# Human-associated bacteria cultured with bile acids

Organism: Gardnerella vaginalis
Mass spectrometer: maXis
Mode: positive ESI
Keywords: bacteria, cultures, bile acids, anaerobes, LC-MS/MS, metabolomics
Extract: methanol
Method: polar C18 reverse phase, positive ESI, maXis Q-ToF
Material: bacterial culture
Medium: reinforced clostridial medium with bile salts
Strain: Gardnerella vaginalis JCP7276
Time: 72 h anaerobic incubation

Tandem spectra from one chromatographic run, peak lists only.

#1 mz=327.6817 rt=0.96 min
110.0712; 100 | 84.0799; 53
227.1139; 45 | 86.0954; 12
129.1019; 11 | 155.0806; 10
209.1026; 8 | 111.0736; 8
228.1158; 7 | 112.0509; 7
85.0837; 6 | 127.0854; 6
136.0642; 6 | 230.1153; 6
156.0766; 5 | 84.0434; 5
298.1400; 5 | 138.0635; 4
143.1166; 4

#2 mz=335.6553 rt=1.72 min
189.0882; 100 | 120.0796; 44
86.0592; 42 | 86.0947; 26
129.1021; 20 | 110.0689; 17
233.1254; 15 | 187.1452; 15
177.1018; 12 | 87.0987; 12
227.1152; 10 | 130.0517; 10
135.0303; 9 | 227.0679; 9
102.0529; 9 | 173.0926; 9
253.1369; 8 | 227.1332; 8
333.1299; 8 | 127.0368; 8
160.0304; 8 | 225.1256; 8
258.0825; 7 | 278.1549; 7
158.0467; 7 | 122.0265; 7
190.0861; 7 | 334.1050; 7

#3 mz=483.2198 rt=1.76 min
245.1138; 100 | 242.1484; 19
86.0956; 16 | 130.0477; 14
131.1194; 13 | 244.1313; 9
246.1193; 7 | 129.1019; 7
259.0925; 7 | 235.0926; 7
199.0725; 7 | 355.1526; 6
185.0906; 6 | 156.0708; 6
130.1122; 6 | 224.1095; 6
84.0430; 6 | 229.1503; 5
375.1546; 5 | 385.1807; 5
171.0750; 5 | 213.0898; 5
457.1036; 5 | 340.4021; 5
141.0632; 5 | 225.1216; 5
226.1171; 5 | 250.9634; 5

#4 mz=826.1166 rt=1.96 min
622.0295; 100 | 188.0699; 34
205.0962; 12 | 623.0331; 11

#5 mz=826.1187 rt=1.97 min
622.0286; 100 | 188.0704; 37
205.0964; 12 | 623.0311; 10
189.0727; 6

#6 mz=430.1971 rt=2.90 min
380.6616; 100 | 430.1968; 61
381.1662; 46 | 310.1618; 42
270.1321; 18 | 316.1394; 14
382.6580; 11 | 423.1930; 10
330.1408; 8 | 381.6674; 8
129.1030; 7 | 280.1581; 6
296.1608; 6 | 407.2024; 6
260.1378; 5 | 407.7008; 5
261.1297; 5 | 84.0444; 4
262.1275; 4 | 287.1589; 4
424.1986; 4

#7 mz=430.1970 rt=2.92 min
380.6629; 100 | 430.1967; 77
381.1653; 64 | 310.1624; 33
316.1385; 23 | 381.6583; 19
310.6625; 14 | 365.6746; 12
407.1988; 12 | 330.1394; 11
270.1360; 10 | 84.0440; 10
371.6724; 9 | 423.1897; 9
356.6727; 7 | 307.1338; 6
309.1329; 6 | 102.0561; 6
380.1727; 6 | 287.1561; 5
280.1641; 5 | 343.1670; 5
382.6611; 5 | 407.7015; 5
296.1665; 5 | 424.1956; 4

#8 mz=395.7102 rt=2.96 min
245.1270; 100 | 217.1339; 78
120.0800; 78 | 233.1290; 69
261.1252; 56 | 155.0815; 42
229.1523; 40 | 229.0941; 23
390.1920; 20 | 227.1008; 20
262.1223; 19 | 371.2132; 18
273.1235; 17 | 116.0724; 17
276.1115; 16 | 199.1165; 16
246.1353; 16 | 372.2086; 15
159.0740; 14 | 144.0848; 14
183.1478; 14 | 256.1603; 14
197.1321; 14 | 318.1416; 14
218.1371; 13 | 290.1387; 13
296.0807; 13 | 374.1693; 13

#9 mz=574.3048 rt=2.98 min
187.1064; 100 | 86.0955; 60
110.0681; 56 | 251.1479; 42
116.0719; 40 | 215.1411; 22
184.1523; 22 | 572.3560; 21
224.1581; 19 | 215.1026; 18
334.1138; 18 | 477.2115; 18
482.0918; 18 | 554.7763; 17
453.2160; 17 | 127.0833; 16
171.0931; 16 | 394.1988; 16
474.6702; 16 | 183.1502; 16
227.1862; 15 | 459.2065; 15
366.1857; 15 | 296.2027; 15
365.1900; 14 | 449.2784; 14
120.0797; 14 | 306.1266; 14

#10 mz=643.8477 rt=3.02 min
227.1018; 100 | 344.1800; 90
583.3256; 75 | 213.1241; 39
455.2687; 38 | 226.1190; 36
120.0797; 28 | 199.1084; 28
584.3300; 28 | 86.0939; 26
229.1171; 24 | 201.1230; 23
129.1045; 22 | 343.1839; 22
247.1236; 21 | 342.1767; 20
130.1057; 19 | 472.2854; 19
259.1207; 18 | 228.1060; 18
390.7271; 17 | 555.3250; 17
297.1768; 17 | 457.2618; 17
358.1675; 15 | 185.0916; 15
217.1353; 15 | 289.1584; 15

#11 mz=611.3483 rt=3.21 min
245.1134; 100 | 296.1978; 20
583.3282; 20 | 197.1276; 19
246.1153; 15 | 342.1793; 11
395.2614; 11 | 455.2679; 10
86.0966; 9 | 209.0903; 7
584.3276; 6 | 84.0432; 6
427.2758; 6 | 297.2030; 6
393.2497; 5 | 101.0695; 5
169.1326; 5 | 167.1155; 4
367.2698; 4 | 227.1044; 4

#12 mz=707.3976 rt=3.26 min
707.3966; 100 | 428.2131; 97
644.0109; 89 | 120.0819; 68
586.3361; 62 | 673.3481; 59
332.1085; 55 | 215.1423; 50
599.3206; 49 | 183.1472; 47
688.3986; 47 | 510.2573; 45
195.1077; 43 | 371.6581; 42
235.1013; 42 | 273.1181; 40
668.3392; 40 | 104.0515; 40
529.2732; 40 | 586.5831; 39
278.1498; 39 | 339.1657; 39
543.2957; 39 | 674.8574; 39
286.1761; 38 | 692.6828; 37
212.1064; 36 | 451.7471; 36

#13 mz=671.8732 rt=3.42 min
296.1952; 100 | 169.1331; 94
197.1275; 87 | 344.1827; 33
86.0953; 29 | 395.2669; 19
297.1961; 19 | 433.7754; 17
120.0795; 15 | 422.4157; 15
367.2641; 13 | 667.4902; 12
513.6057; 12 | 198.1307; 11
210.1015; 11 | 542.3201; 11
443.7473; 11 | 622.0345; 11
549.9684; 11 | 479.0279; 10
423.2050; 10 | 478.8879; 10
368.2823; 10 | 539.9744; 10
634.2939; 9 | 358.2202; 9
171.1560; 9 | 319.9529; 8

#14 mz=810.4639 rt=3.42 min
360.1900; 100 | 263.1396; 26
110.0714; 14 | 361.1932; 10
459.2602; 8 | 792.8527; 8
120.0790; 7 | 245.1215; 6
593.3642; 5 | 264.1398; 5
129.1000; 5 | 482.2784; 5
583.3238; 5 | 413.7103; 5
562.2286; 5 | 171.0789; 5
215.1060; 5 | 286.1054; 5
620.3304; 5 | 572.8030; 5
211.1163; 5 | 444.7184; 5
537.3079; 5 | 589.6011; 5
663.3235; 5 | 622.3022; 4
656.8141; 4 | 689.8022; 4

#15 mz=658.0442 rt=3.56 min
245.1159; 100 | 246.1096; 28
395.2679; 27 | 583.3245; 27
120.0798; 25 | 183.1519; 24
202.9897; 19 | 102.0562; 18
368.2038; 17 | 217.1346; 16
417.7353; 15 | 455.2643; 14
344.1858; 14 | 153.0643; 13
227.9637; 13 | 588.3134; 13
373.2241; 13 | 512.1248; 13
514.7509; 13 | 570.0074; 13
173.0876; 13 | 226.1201; 13
416.2482; 12 | 585.3280; 12
417.2093; 12 | 548.2056; 12
156.0556; 12 | 520.3082; 12

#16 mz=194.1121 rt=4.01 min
135.0444; 100 | 107.0484; 88
120.9542; 12 | 146.0710; 12
170.9699; 12 | 161.0443; 11
105.9464; 10 | 115.9994; 8
167.1562; 8 | 97.9678; 7
98.0589; 7 | 168.9507; 7
77.0374; 7 | 80.9925; 7
79.0554; 6 | 90.9043; 6
99.0676; 5 | 179.0010; 5

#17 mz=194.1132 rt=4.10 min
135.0433; 100 | 107.0488; 41
136.0477; 18 | 194.1167; 14
76.9294; 10 | 144.9584; 10
171.0340; 9 | 167.9728; 9
100.0710; 8 | 156.0378; 7
175.9935; 7 | 149.0134; 7
166.8645; 7 | 177.0772; 7
105.0677; 6 | 148.9123; 6

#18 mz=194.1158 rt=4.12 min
135.0436; 100 | 107.0471; 60
108.0594; 12 | 84.9583; 12
136.0473; 12 | 98.9851; 11
86.9740; 10 | 134.9403; 9
114.9170; 9 | 147.9890; 9
83.9505; 8 | 182.0435; 8
165.1096; 8 | 194.1177; 8
97.9918; 7 | 167.0556; 7
90.9028; 6 | 131.0032; 6
171.0336; 6 | 136.0798; 6
120.0807; 6

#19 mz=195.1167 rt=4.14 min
135.0433; 100 | 107.0476; 56
108.0511; 25 | 136.0465; 17
179.9725; 11 | 171.0005; 10
149.0142; 9 | 118.9098; 9
180.9019; 9 | 190.9639; 9
147.0579; 8 | 169.0132; 8
164.9861; 8 | 132.9306; 8
158.0473; 7 | 138.0712; 7
149.0731; 6 | 167.0179; 6

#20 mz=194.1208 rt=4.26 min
135.0435; 100 | 107.0493; 47
116.9997; 16 | 173.0155; 11
88.9535; 11 | 116.9641; 11
154.0700; 11 | 166.9693; 10
108.0519; 9 | 136.0476; 9
79.0517; 8 | 120.0471; 8
109.0794; 7 | 172.8674; 4

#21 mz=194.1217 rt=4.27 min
135.0431; 100 | 107.0485; 45
136.0497; 13 | 194.1182; 12
84.9593; 11 | 190.9699; 9
91.0542; 7 | 184.9690; 5
110.0837; 5 | 161.0559; 5
149.0509; 5 | 129.0696; 4
153.1415; 4 | 79.0008; 4
134.9969; 4 | 136.9285; 4
150.0776; 4 | 154.0759; 4
154.9722; 4

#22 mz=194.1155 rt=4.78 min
135.0431; 100 | 107.0490; 60
194.1157; 22 | 102.9327; 8
84.0856; 8 | 108.0569; 8
158.9254; 8 | 114.9169; 8
140.9566; 7 | 108.9125; 7
98.9740; 7 | 108.9634; 6
84.9566; 6 | 109.9252; 6
135.0797; 6 | 142.0770; 6
149.9325; 6 | 177.9549; 6
188.9214; 6 | 117.9138; 5
173.8883; 5 | 88.9549; 5
164.1148; 4

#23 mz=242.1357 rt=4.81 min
224.1236; 100 | 107.0870; 28
233.1258; 27 | 215.1222; 23
145.1023; 22 | 203.0963; 21
121.0996; 17 | 186.1358; 16
146.1088; 16 | 105.0627; 16
163.1146; 14 | 141.0744; 13
191.1016; 13 | 221.0950; 13
162.0528; 13 | 242.1387; 12
196.0920; 12 | 152.0696; 12
189.0875; 12 | 203.0558; 12
95.0845; 11 | 84.9607; 11
97.9635; 11 | 206.1166; 10
160.0668; 10 | 175.1117; 10
183.1133; 10 | 188.1534; 10

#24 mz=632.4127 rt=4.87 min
355.2625; 100 | 465.2510; 30
356.2668; 26 | 373.2737; 20
447.2412; 15 | 483.2622; 8
431.2780; 7 | 374.2769; 7
466.2563; 6 | 337.2527; 5
357.2731; 5

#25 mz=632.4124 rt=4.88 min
355.2631; 100 | 356.2668; 29
465.2525; 27 | 373.2732; 19
447.2418; 17 | 431.2774; 11
466.2576; 7 | 483.2631; 6
374.2768; 6 | 448.2447; 4

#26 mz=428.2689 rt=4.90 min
355.2633; 100 | 356.2656; 25
373.2730; 9 | 337.2553; 6
411.2195; 5 | 357.2662; 5
213.1653; 4

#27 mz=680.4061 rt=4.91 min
355.2637; 100 | 373.2747; 31
356.2668; 24 | 465.2504; 11
447.2480; 6 | 642.3792; 6
623.4023; 5 | 632.4053; 5
651.4081; 5 | 437.7816; 5
429.2409; 5 | 632.9144; 4
606.3558; 4 | 466.2544; 4

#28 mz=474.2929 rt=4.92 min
431.2770; 100 | 465.2521; 71
355.2645; 71 | 447.2500; 32
432.2795; 26 | 356.2658; 24
466.2572; 21 | 437.2444; 12
373.2702; 11 | 448.2489; 11
449.2883; 8 | 433.2808; 8
355.2220; 7 | 429.2296; 6
337.2513; 5 | 419.2363; 5
357.2661; 5 | 161.1281; 5
259.1647; 4 | 411.7124; 4
410.2482; 4 | 289.2138; 4
246.1582; 4 | 449.2484; 4

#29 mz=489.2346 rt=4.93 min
465.2540; 100 | 447.2391; 46
431.2725; 35 | 453.2599; 26
80.9476; 26 | 433.2438; 23
466.2572; 22 | 432.2838; 14
483.2631; 13 | 82.9462; 13
411.2124; 13 | 430.2332; 12
355.2602; 10 | 227.1852; 8
393.2109; 8 | 402.1052; 7
179.0388; 7 | 420.7192; 7
295.2079; 7 | 81.0674; 6
227.1412; 6 | 257.0309; 6
271.0956; 6 | 454.2697; 6
486.2634; 6 | 449.2827; 6
162.1356; 5 | 210.1357; 5

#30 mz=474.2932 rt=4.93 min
431.2766; 100 | 355.2646; 99
465.2528; 69 | 356.2698; 49
466.2552; 40 | 447.2453; 38
449.2562; 21 | 432.2776; 20
449.2882; 14 | 429.2262; 10
245.1529; 9 | 135.1230; 9
383.7230; 8 | 450.2835; 8
436.2570; 8 | 412.2316; 7
243.1322; 7 | 469.2633; 7
307.1309; 7 | 467.2593; 7
281.1461; 7 | 277.1923; 6
173.1420; 6 | 224.1250; 6
107.0840; 6 | 229.1545; 6
248.0798; 6 | 411.2252; 6

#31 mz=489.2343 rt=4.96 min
465.2552; 100 | 447.2388; 41
429.2327; 36 | 453.2530; 30
483.2641; 28 | 80.9469; 25
411.2198; 20 | 454.2635; 19
431.2771; 15 | 433.2441; 15
82.9428; 10 | 355.2620; 10
432.2975; 10 | 456.2581; 10
209.1313; 10 | 430.2287; 10
421.2416; 10 | 429.7351; 10
320.9642; 9 | 434.2441; 9
341.1309; 9 | 220.9359; 9
238.9369; 8 | 321.2463; 8
339.1585; 8 | 283.1280; 8
279.0414; 7 | 370.1275; 7

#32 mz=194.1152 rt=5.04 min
135.0435; 100 | 107.0488; 28
136.0466; 17 | 148.0301; 9
98.0616; 9 | 153.1384; 8
156.9595; 8 | 116.9156; 7
111.0541; 6 | 77.0371; 6
123.0907; 6 | 146.0173; 6
108.0501; 5 | 156.8913; 4
109.9563; 4

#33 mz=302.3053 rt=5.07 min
302.3026; 100 | 88.0741; 25
106.0856; 13 | 102.0910; 11
266.9298; 10 | 274.8949; 8
82.9795; 8 | 232.9178; 8
258.2672; 8 | 216.9211; 8
93.9948; 7 | 125.0002; 7
257.0786; 7 | 89.9388; 7
150.9177; 7 | 132.0925; 7
158.9409; 7 | 163.0242; 7
156.9325; 6 | 284.3006; 6
186.0990; 6 | 195.0040; 6
164.9821; 6 | 278.1116; 6
159.1124; 5 | 84.9604; 5
151.0046; 5 | 130.8872; 4

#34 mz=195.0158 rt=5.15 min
135.0431; 100 | 107.0485; 58
84.9603; 15 | 118.9454; 8
150.0523; 8 | 102.9446; 7
136.0392; 7 | 166.9855; 6
174.9730; 6 | 192.8894; 6
108.0531; 6 | 140.0499; 5
91.0563; 5 | 141.1364; 5
91.9414; 5 | 129.0710; 5
89.9680; 5 | 166.0615; 5
143.9921; 5 | 149.1081; 4

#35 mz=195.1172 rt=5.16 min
135.0446; 100 | 107.0479; 50
136.0462; 13 | 98.0590; 13
108.0560; 11 | 84.9592; 10
172.9555; 6 | 85.9471; 6
111.0489; 6 | 107.0765; 6
91.0539; 6 | 103.9491; 6
134.0571; 5 | 154.9831; 5
83.0177; 4 | 179.0948; 4
114.9436; 4 | 185.0519; 4
101.9465; 4 | 112.9877; 4

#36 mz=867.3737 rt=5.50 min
453.1663; 100 | 454.1711; 29
455.1719; 11 | 90.9793; 9
377.1649; 9 | 440.8408; 8
298.8734; 6 | 313.1450; 6
665.7344; 6 | 305.1371; 6
743.6915; 6 | 251.1257; 6
86.0601; 5 | 458.1645; 5
242.1115; 5 | 208.9846; 5
437.1912; 5 | 457.2768; 5
733.8239; 5 | 294.8671; 4
442.0466; 4 | 754.7582; 4
385.2114; 4 | 656.7895; 4
555.1713; 4 | 801.0339; 4

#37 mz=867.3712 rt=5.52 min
453.1696; 100 | 454.1713; 22
455.1716; 10 | 831.0648; 6
195.1067; 5 | 290.9641; 5
359.2599; 5 | 392.7059; 5
161.0579; 4 | 442.9358; 4

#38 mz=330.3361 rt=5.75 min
330.3336; 100 | 312.3250; 19
236.8775; 14 | 266.9206; 14
180.0075; 13 | 321.1081; 13
280.9344; 12 | 175.0231; 12
203.0434; 12 | 198.9857; 9
194.9503; 8 | 249.0943; 8
112.1133; 8 | 97.0650; 8
145.0193; 7 | 205.9280; 7
115.9598; 7 | 202.1125; 5

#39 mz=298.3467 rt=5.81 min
298.3442; 100 | 186.2210; 39
187.2211; 11 | 216.1836; 7
158.9277; 7 | 227.0136; 6
232.9248; 6 | 187.0626; 5
196.0566; 5 | 149.9892; 4
214.2425; 4 | 244.9282; 4
149.0260; 4 | 103.1268; 4
215.1338; 4 | 283.2480; 4
104.9036; 4 | 248.0811; 4
184.8881; 4 | 271.0876; 4
257.1387; 3 | 153.1252; 3
194.9484; 3 | 164.9537; 3

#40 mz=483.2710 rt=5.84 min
437.2627; 100 | 438.2591; 19
128.9501; 17 | 266.8871; 12
104.1075; 12 | 225.0440; 12
440.8538; 12 | 404.8640; 11
423.2625; 11 | 341.8866; 10
360.9849; 10 | 329.7941; 10
192.9103; 9 | 220.9354; 9
275.2038; 9 | 259.0052; 8
262.9205; 8 | 394.9297; 8
252.9760; 8 | 428.2168; 8
247.0908; 7 | 286.8556; 7
481.3752; 7 | 242.2281; 7
342.1595; 7 | 428.8824; 6
428.1860; 6 | 363.9172; 6

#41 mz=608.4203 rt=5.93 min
357.2785; 100 | 358.2812; 34
449.2577; 23 | 467.2716; 17
431.2490; 13 | 450.2626; 6
412.2726; 5 | 403.2703; 5
339.2665; 5 | 468.2758; 5

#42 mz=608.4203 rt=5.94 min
357.2788; 100 | 449.2581; 23
358.2810; 17 | 431.2467; 13
467.2695; 11 | 412.2771; 6
359.2873; 6 | 339.2657; 6
450.2603; 5 | 403.2696; 4
468.2763; 4

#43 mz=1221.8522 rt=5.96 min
829.5560; 100 | 437.2624; 63
830.5618; 49 | 824.5484; 17
825.5494; 17 | 438.2657; 16
831.5583; 12 | 823.5345; 11
826.5473; 6

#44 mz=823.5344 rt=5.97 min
823.5449; 100 | 437.2641; 62
449.2612; 47 | 467.2709; 37
431.2566; 34 | 415.2860; 19
468.2627; 13 | 609.3954; 12
627.8951; 10 | 175.1420; 9
440.2722; 9 | 516.2516; 9
469.2818; 8 | 432.2481; 7
581.1573; 7 | 819.4727; 7
647.3588; 6 | 753.2106; 6
629.3693; 6 | 324.0739; 6
431.2123; 6 | 431.5155; 6
699.1379; 6 | 212.0959; 5
436.1382; 5 | 465.2330; 5
818.6659; 5 | 430.2071; 5

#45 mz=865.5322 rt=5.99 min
473.2408; 100 | 474.2428; 51
475.2406; 39 | 437.2616; 38
573.2404; 16 | 80.9467; 15
825.1362; 8 | 823.5525; 8
271.9135; 7 | 455.2818; 7
128.9554; 7 | 561.2498; 6
438.2793; 6 | 577.2877; 6
461.2505; 6 | 841.1054; 6
845.3910; 6 | 226.9449; 5
474.9718; 5 | 496.2362; 5
530.8098; 5 | 547.1173; 5
829.6726; 5 | 532.1702; 5
709.2120; 5 | 82.9400; 5
654.1145; 5 | 449.1873; 5

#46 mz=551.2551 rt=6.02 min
437.2645; 100 | 438.2787; 13
340.2651; 12 | 505.2446; 11
200.9880; 10 | 510.2110; 9
155.0790; 9 | 350.8915; 9
484.2460; 9 | 489.2115; 9
507.2160; 8 | 487.2641; 8
455.1616; 8 | 534.1982; 8
358.2471; 7 | 449.2749; 7
429.1900; 7 | 532.0674; 7
139.0360; 7 | 406.8687; 7
325.9852; 7 | 152.9455; 7
300.9695; 7 | 440.8321; 7
431.2351; 6 | 475.2352; 6
517.2301; 6 | 378.8801; 6

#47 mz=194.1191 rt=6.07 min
135.0433; 100 | 107.0487; 71
95.0516; 14 | 168.9233; 6
168.0311; 6 | 178.0366; 6
102.9403; 6 | 105.0688; 6
168.9858; 6 | 152.9409; 5
154.0707; 5 | 92.9027; 5

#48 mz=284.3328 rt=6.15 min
284.3288; 100 | 226.8975; 9
256.1432; 8 | 108.0447; 7
186.2206; 7 | 96.0553; 7
242.9641; 6 | 180.9226; 5

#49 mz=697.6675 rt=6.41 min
360.3223; 100 | 361.3242; 27
660.9816; 12 | 357.2091; 12
362.2344; 9 | 388.2801; 9
627.1838; 9 | 365.1425; 9
694.3154; 9 | 143.0444; 9
495.2299; 8 | 487.9128; 8
403.8121; 7 | 483.2578; 7
226.9525; 7 | 387.1938; 6
578.5527; 6 | 659.0081; 6
295.8576; 5 | 460.8268; 5
242.8358; 5 | 359.1233; 5

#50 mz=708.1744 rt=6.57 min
226.9507; 100 | 252.8702; 77
680.2596; 69 | 296.9110; 58
226.8839; 56 | 616.0760; 56
567.2668; 50 | 370.9201; 45
581.0997; 45 | 640.4144; 42
650.7876; 42 | 640.7977; 40
90.9761; 39 | 243.9398; 39
349.8748; 39 | 360.0131; 39
377.2441; 37 | 623.4742; 37
368.8756; 35 | 437.2647; 33
571.7310; 33 | 200.9467; 31
336.9286; 29 | 575.1550; 26
706.3242; 25

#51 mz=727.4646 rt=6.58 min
727.4639; 100 | 226.9520; 15
318.1608; 14 | 216.9245; 13
158.9648; 13 | 252.8769; 12
723.5170; 12 | 315.0440; 11
233.1189; 11 | 264.9323; 11
90.9800; 9 | 107.9651; 9
427.8589; 9 | 177.1391; 8
320.8603; 8 | 184.8936; 8
257.1311; 8 | 655.1705; 8
386.8565; 7 | 508.8678; 7
197.1237; 7 | 524.7331; 6
362.8559; 6 | 288.1116; 6
406.9450; 6 | 487.2222; 6
720.7124; 5 | 403.1895; 5
